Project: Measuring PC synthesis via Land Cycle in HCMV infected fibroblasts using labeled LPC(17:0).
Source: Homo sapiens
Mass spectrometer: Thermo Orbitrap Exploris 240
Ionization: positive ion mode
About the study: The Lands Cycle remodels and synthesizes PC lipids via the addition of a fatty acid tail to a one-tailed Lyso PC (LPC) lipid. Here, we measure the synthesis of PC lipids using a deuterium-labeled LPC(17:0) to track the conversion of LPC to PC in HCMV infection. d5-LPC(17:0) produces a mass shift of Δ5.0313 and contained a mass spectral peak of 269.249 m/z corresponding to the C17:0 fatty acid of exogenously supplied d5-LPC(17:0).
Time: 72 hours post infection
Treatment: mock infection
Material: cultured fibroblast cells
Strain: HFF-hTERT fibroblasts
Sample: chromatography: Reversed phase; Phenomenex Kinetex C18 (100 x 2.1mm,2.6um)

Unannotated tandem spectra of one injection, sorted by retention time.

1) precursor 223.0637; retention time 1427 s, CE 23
68.9595 24
104.8564 22
127.9950 21
217.2507 24
223.0637 100

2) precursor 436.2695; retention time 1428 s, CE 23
52.8443 49
59.6395 57
156.5034 66
228.9613 100
228.9740 81

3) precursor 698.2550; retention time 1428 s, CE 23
127.8687 42
154.0723 46
200.0625 48
228.9622 100
257.8831 54
276.0695 46
373.0432 42
468.7294 48

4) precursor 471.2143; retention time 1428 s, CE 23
57.9755 17
114.1446 23
163.9592 24
228.9692 25
262.8347 19
471.2128 100

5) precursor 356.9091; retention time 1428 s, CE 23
73.0468 49
202.0775 100
285.0094 29
287.0068 73

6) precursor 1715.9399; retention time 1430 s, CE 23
381.1396 68
396.8139 69
460.3989 67
550.3917 86
624.9876 79
667.7898 70
828.9153 81
881.0249 82
981.0670 80
1284.7001 100
1517.9637 90

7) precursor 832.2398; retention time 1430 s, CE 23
202.0776 57
221.0853 24
228.9689 21
239.0951 13
281.0526 12
294.7457 9
299.0625 33
355.0703 100
359.0288 19
415.0363 24
423.2308 10
429.0911 14
808.4340 9

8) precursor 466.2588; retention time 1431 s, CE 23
82.7904 16
199.6863 15
202.0778 100
228.9643 23
272.6406 16
272.6868 17
286.5129 15
408.3595 21

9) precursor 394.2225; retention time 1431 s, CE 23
52.9970 65
228.9655 100
277.2793 68
292.2802 82

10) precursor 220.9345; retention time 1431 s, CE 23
90.9766 100
121.0662 20
205.2109 21

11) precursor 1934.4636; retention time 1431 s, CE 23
222.6669 92
273.0294 81
283.6180 78
346.6402 81
381.9282 78
453.0224 79
659.6985 73
695.7207 73
791.5718 100
817.6843 82

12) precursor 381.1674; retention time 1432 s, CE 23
52.9434 6
56.9909 6
73.0753 6
183.0597 6
208.9132 6
228.9643 8
297.0424 5
381.1676 100

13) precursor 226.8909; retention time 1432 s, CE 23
56.3162 91
56.7054 87
71.3451 95
162.0538 100

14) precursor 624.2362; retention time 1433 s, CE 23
202.2547 82
212.8530 82
358.0885 87
536.9744 100

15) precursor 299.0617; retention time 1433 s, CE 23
54.9729 56
55.0265 57
225.1278 100
228.9611 96
295.3169 56
299.0622 72

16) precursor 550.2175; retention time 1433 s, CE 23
135.1349 91
141.0498 81
182.1017 88
358.0272 100

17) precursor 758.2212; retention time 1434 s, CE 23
80.9480 7
88.9272 5
107.9675 5
149.0451 11
168.1443 4
202.0659 10
221.0846 15
225.0428 13
239.0962 17
281.0502 42
295.1032 11
299.0616 100
341.0193 15
355.0697 45
359.0287 33
415.0367 31
429.0889 60
437.2701 5
475.0055 5
503.1068 65
600.5065 6
758.2192 6

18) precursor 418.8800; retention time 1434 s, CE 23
73.0189 57
105.1270 56
141.9491 54
190.8624 69
202.0890 100
228.9618 95
351.7647 58

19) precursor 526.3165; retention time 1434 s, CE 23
138.1361 51
148.1260 56
202.0656 100
448.0780 54

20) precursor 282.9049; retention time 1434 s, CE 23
93.0784 53
117.1011 50
202.0890 100
228.9669 84

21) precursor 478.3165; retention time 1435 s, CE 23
67.0730 58
129.1098 57
228.9679 100
286.9509 65

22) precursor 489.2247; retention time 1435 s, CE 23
202.0657 12
214.1982 7
349.2876 6
404.9630 6
422.9641 7
460.9016 6
489.2258 100

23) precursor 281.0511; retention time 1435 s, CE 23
78.9091 38
228.9595 41
281.0512 100

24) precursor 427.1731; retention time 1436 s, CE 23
50.9943 29
55.0127 26
107.0888 25
135.9660 25
156.1958 26
160.9585 24
273.3073 29
416.9081 24
427.1729 100

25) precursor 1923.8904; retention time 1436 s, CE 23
185.1881 13
228.9682 100
294.8902 13
422.5249 14
506.6671 13
540.1611 14
629.5437 13
808.4156 15
1158.3081 16
1193.4951 14
1314.2648 15

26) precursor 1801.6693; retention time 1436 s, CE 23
161.2883 79
172.6773 81
211.4624 86
222.4205 77
228.9634 100
249.2912 77
249.6061 82
379.0626 77
500.1166 76
508.2058 97
627.8487 93
1091.9174 89

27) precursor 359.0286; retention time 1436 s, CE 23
63.9514 77
64.9092 75
92.0907 71
140.0409 94
228.9610 100
346.0061 78

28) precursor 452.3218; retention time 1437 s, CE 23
55.0685 45
57.9247 49
59.9389 53
93.9969 44
101.8935 50
202.0890 100
304.2121 47
414.1769 47
434.2452 60

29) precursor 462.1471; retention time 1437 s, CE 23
50.9030 49
57.9214 48
57.9410 47
65.0972 53
94.9805 53
147.8810 52
202.0890 100
286.1815 51
347.0945 51
459.4346 56

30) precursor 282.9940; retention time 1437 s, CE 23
54.2381 99
63.8090 83
89.6458 100
102.2905 85
102.2948 85
184.4724 100

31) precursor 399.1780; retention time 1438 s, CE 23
56.0352 2
99.9760 2
125.1068 2
148.8931 2
174.1917 2
228.9612 3
228.9739 2
323.3957 2
399.1774 100

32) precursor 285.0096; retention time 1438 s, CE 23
57.8946 85
69.0278 73
205.2354 82
216.0265 100
222.2251 75

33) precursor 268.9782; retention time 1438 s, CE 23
63.9087 84
77.9510 83
80.8230 80
92.4026 76
106.6138 85
116.6656 75
118.4313 81
149.4517 90
152.7919 81
166.5428 100
215.8539 79
236.4012 75

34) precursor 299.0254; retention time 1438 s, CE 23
50.0446 63
73.9163 66
87.0124 58
87.9283 61
90.8805 55
225.1268 96
228.9680 100
282.9936 62

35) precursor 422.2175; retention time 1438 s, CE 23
54.0754 65
143.0415 60
154.1496 62
202.0657 100
298.6808 75
302.2161 68
347.2619 57

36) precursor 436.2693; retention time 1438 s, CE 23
56.0235 30
63.8872 31
111.1303 28
203.1621 31
228.9641 100
244.8345 38
339.1328 28
420.8473 34

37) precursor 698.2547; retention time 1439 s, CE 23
91.9110 53
177.9777 51
202.0889 100
221.0847 77
225.0435 59
228.9608 84
305.2680 53
563.5732 58
624.6791 67

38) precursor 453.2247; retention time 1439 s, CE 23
77.1071 27
95.8624 29
145.9672 29
202.0889 58
411.4386 28
453.2252 100

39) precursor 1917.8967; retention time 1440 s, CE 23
163.3234 74
186.3194 80
216.0516 77
219.0728 74
228.9695 85
229.2863 85
229.9715 79
250.4858 79
380.6724 92
401.6846 77
614.0660 77
782.7957 92
1049.8206 82
1246.4818 100
1483.1447 100

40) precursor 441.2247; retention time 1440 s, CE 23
143.0418 3
202.9720 3
228.9613 5
270.1143 3
317.2667 3
343.4137 3
387.9640 3
441.2244 100

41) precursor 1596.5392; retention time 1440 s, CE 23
172.8577 76
212.5549 73
228.9639 82
237.1200 85
238.2772 83
331.0030 67
400.5347 97
450.4359 80
802.8489 100
821.6272 96

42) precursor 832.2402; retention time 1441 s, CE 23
185.0163 8
199.0470 7
202.0889 14
221.0845 20
228.9651 17
239.0324 8
239.0952 16
281.0497 11
285.2590 8
299.0620 25
315.6727 9
341.0191 8
355.0697 100
415.0361 13
429.0872 12
484.4683 7
489.0567 9
557.8052 8
562.0351 8
632.4734 9
750.2637 8

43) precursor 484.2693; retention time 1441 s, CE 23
148.0286 29
228.1070 35
228.9652 40
310.2246 37
460.8817 31
484.2746 100

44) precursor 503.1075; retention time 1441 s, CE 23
58.9105 31
142.9136 29
149.0445 35
228.9596 38
232.2132 31
281.0514 35
299.0621 100
415.0362 71

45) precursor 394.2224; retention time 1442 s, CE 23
82.9995 100
83.0034 85
93.9230 82
335.9577 83
364.8572 82
387.3433 83

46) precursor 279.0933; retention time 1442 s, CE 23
59.8926 5
80.0200 5
94.8889 6
124.9441 4
228.9709 6
279.0935 100

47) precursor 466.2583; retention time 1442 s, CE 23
114.0233 81
208.0746 100
278.9802 89
374.0098 87

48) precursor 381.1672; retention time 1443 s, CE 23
53.9484 6
164.1587 6
228.9656 9
381.1671 100

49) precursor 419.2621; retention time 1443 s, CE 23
64.9302 95
148.9413 83
149.9919 85
249.9956 100
335.3020 85
414.3543 80

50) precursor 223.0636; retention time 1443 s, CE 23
94.9031 22
102.0258 20
115.1486 20
223.0637 100

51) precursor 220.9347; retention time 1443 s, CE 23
90.9767 100
121.9531 22
208.1780 24

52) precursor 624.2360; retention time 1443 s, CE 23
137.0306 77
271.2351 85
333.0398 100
385.9754 86
439.0177 92

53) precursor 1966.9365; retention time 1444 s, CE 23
202.0890 93
228.9662 100
869.0015 54
1021.3120 55
1489.8491 72

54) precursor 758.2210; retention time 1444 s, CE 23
82.9448 12
149.0454 17
202.0780 30
221.0848 18
225.0441 11
228.9658 7
231.8661 6
239.0956 20
281.0509 42
295.1057 8
299.0616 100
341.0181 14
355.0708 45
359.0290 43
415.0370 58
429.0891 81
503.1074 73
592.9833 7

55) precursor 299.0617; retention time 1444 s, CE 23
109.0316 14
202.0779 100
203.0864 19
225.1278 22
228.9623 25

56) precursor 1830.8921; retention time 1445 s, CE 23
202.0781 100
312.4715 16
621.5516 15
1595.5612 15

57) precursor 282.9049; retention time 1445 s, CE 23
64.9707 15
94.8726 15
95.8839 17
201.1521 15
202.0778 100
228.9712 21

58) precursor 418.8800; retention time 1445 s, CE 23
198.1787 11
202.0778 62
203.0240 10
228.9655 100
282.9049 15

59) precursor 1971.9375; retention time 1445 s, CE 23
202.0780 100
216.6767 23
227.1839 23
269.9796 26
308.1100 26
355.6747 24
388.7451 28
447.1112 24
568.5613 25
993.6121 26
1219.8542 24
1430.1171 26
1513.5490 29
1875.8035 23

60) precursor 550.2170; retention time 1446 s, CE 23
76.0400 14
117.9182 15
130.8545 17
202.0777 100
237.8368 13
354.9743 20
498.7306 13

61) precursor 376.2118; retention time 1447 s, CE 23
52.9221 100
58.9608 91
62.0526 93
121.8796 95
147.1049 99
215.7509 87
236.7858 96

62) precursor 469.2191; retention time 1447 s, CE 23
95.1271 32
150.9559 29
286.3576 33
301.2358 35
356.3175 30
366.6618 33
469.2205 100

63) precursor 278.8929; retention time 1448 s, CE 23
52.5800 82
56.1795 88
57.0398 76
59.3893 87
70.6742 77
72.9636 81
80.2397 100
87.3962 83
208.5441 87
